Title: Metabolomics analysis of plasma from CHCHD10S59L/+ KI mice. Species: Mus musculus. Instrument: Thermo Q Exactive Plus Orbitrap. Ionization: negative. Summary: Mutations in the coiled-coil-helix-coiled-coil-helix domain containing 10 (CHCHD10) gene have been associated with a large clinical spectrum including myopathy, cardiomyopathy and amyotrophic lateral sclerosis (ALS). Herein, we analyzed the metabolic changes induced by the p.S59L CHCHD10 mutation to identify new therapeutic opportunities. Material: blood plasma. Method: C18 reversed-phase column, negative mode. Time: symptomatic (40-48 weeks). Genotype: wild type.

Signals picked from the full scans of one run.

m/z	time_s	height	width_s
610.325	816	7.5e5	14
595.346	816	5.7e5	10
638.369	816	2.4e5	3
118.926	816	2.3e5	2
399.276	816	1.7e5	3
513.391	817	1.6e5	4
257.212	817	2.3e5	25
482.315	817	1.7e5	7
650.368	818	2.4e5	11
652.384	818	2.0e5	4
688.263	818	1.9e5	6
407.248	818	1.9e5	12
539.418	819	7.6e5	2
342.265	819	2.7e5	5
670.289	819	9.6e5	13
738.277	819	5.2e5	14
745.298	819	3.6e5	11
694.265	819	2.7e5	7
118.926	819	2.6e5	3
549.306	819	1.8e5	2
611.327	819	1.8e5	9
622.372	819	1.7e5	6
299.259	819	4.7e5	3
224.185	820	2.3e5	10
678.312	820	2.2e5	15
117.918	820	1.0e6	3
598.291	820	3.4e5	14
806.265	820	3.0e5	11
768.469	820	2.5e5	4
806.502	820	2.0e5	13
351.254	820	1.7e5	2
812.282	820	3.7e5	10
431.317	820	3.0e5	3
680.250	820	2.2e5	9
539.368	820	2.1e5	2
118.926	821	3.1e5	3
671.293	821	2.8e5	11
662.329	821	2.3e5	5
776.437	821	2.1e5	4
501.307	821	2.0e5	2
269.187	821	1.6e5	7
557.327	821	7.4e5	3
356.130	821	3.7e5	6
443.302	821	2.6e5	7
720.447	821	2.4e5	4
365.231	821	1.6e5	3
297.244	821	9.4e5	3
344.281	821	4.1e5	2
584.357	821	3.7e5	6
706.394	821	1.7e5	5
524.407	822	4.2e5	2
610.354	822	1.8e5	3
375.133	822	1.8e5	3
429.286	822	1.7e5	3
227.201	822	7.4e5	3
363.177	822	2.7e5	3
425.147	822	2.1e5	3
431.164	822	2.0e5	3
357.160	822	2.7e5	3
414.135	822	2.6e5	4
744.294	823	9.5e5	16
117.918	823	1.0e6	2
415.226	823	1.7e5	12
445.297	824	6.6e5	3
399.276	824	4.0e5	3
436.315	824	1.7e5	3
313.239	824	2.8e5	3
115.907	824	2.1e5	2
688.421	824	1.8e5	6
778.452	824	1.7e5	3
503.300	824	1.6e5	3
435.312	825	6.5e5	3
636.389	825	4.2e5	5
114.933	825	6.3e5	2
113.023	825	1.9e5	26
367.247	825	2.6e5	3
89.023	826	9.9e5	7
115.932	826	2.4e5	3
483.381	826	2.8e5	2
369.205	826	2.1e5	2
341.270	826	2.0e5	3
312.173	826	8.1e5	34
100.932	826	2.3e5	14
664.384	826	2.2e5	5
473.365	826	1.9e5	2
401.143	826	1.7e5	2
285.244	826	6.7e5	4
100.925	826	4.6e5	9
634.372	826	4.4e5	7
668.416	826	3.0e5	4
132.941	826	2.9e5	11
61.987	826	2.4e5	8
149.027	826	1.6e5	5
489.308	827	4.9e5	3
696.410	827	1.6e5	3
345.205	827	2.1e5	4
377.143	827	2.1e5	4
635.377	827	1.9e5	7
498.291	827	1.6e5	8
443.302	827	2.6e5	3
